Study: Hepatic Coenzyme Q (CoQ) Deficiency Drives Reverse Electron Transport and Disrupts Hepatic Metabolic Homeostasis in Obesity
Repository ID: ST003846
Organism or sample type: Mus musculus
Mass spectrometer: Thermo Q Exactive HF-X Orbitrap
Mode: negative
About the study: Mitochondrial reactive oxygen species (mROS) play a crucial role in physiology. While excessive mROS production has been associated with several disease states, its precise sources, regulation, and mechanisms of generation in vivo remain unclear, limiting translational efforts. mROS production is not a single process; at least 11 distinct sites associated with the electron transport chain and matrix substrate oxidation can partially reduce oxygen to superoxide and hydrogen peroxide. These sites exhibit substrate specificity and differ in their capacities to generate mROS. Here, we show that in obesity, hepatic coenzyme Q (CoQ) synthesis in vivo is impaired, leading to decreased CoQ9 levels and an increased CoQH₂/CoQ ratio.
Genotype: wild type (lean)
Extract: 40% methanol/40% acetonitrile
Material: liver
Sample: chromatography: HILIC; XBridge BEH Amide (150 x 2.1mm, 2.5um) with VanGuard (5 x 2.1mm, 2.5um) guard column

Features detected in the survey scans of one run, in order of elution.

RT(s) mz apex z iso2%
581 155.947 5.4e4 - -
581 292.946 4.7e4 - -
581 310.902 3.7e4 - -
581 247.057 1.9e4 - -
582 384.033 1.1e5 - -
582 466.036 3.2e4 - -
582 211.002 3.1e4 - -
582 482.010 2.4e4 - -
582 221.031 1.8e4 - -
582 363.048 1.8e4 - -
583 117.929 1.3e5 - -
583 408.992 4.2e4 - -
583 311.015 4.0e4 - -
583 387.010 2.9e4 - -
583 256.961 2.2e4 - -
585 371.036 6.6e4 - -
585 160.962 5.7e4 - -
585 242.965 5.0e4 - -
585 236.948 3.2e4 - -
585 197.994 2.7e4 - -
585 220.983 2.6e4 - -
586 134.866 8.0e4 - -
586 341.026 5.5e4 - -
586 378.981 2.1e4 - -
586 281.004 2.0e4 - -
588 261.038 4.4e4 - -
588 313.931 2.4e4 - -
589 114.902 1.6e5 - -
589 181.917 3.4e4 - -
590 132.982 1.9e5 - -
590 212.033 1.2e5 - -
590 312.898 4.9e4 1 51
590 417.487 3.0e4 - -
590 288.084 3.0e4 - -
590 792.019 2.4e4 - -
590 235.046 2.0e4 - -
590 294.887 2.0e4 - -
592 203.834 2.0e5 - -
592 338.066 1.1e5 - -
592 205.035 4.0e4 - -
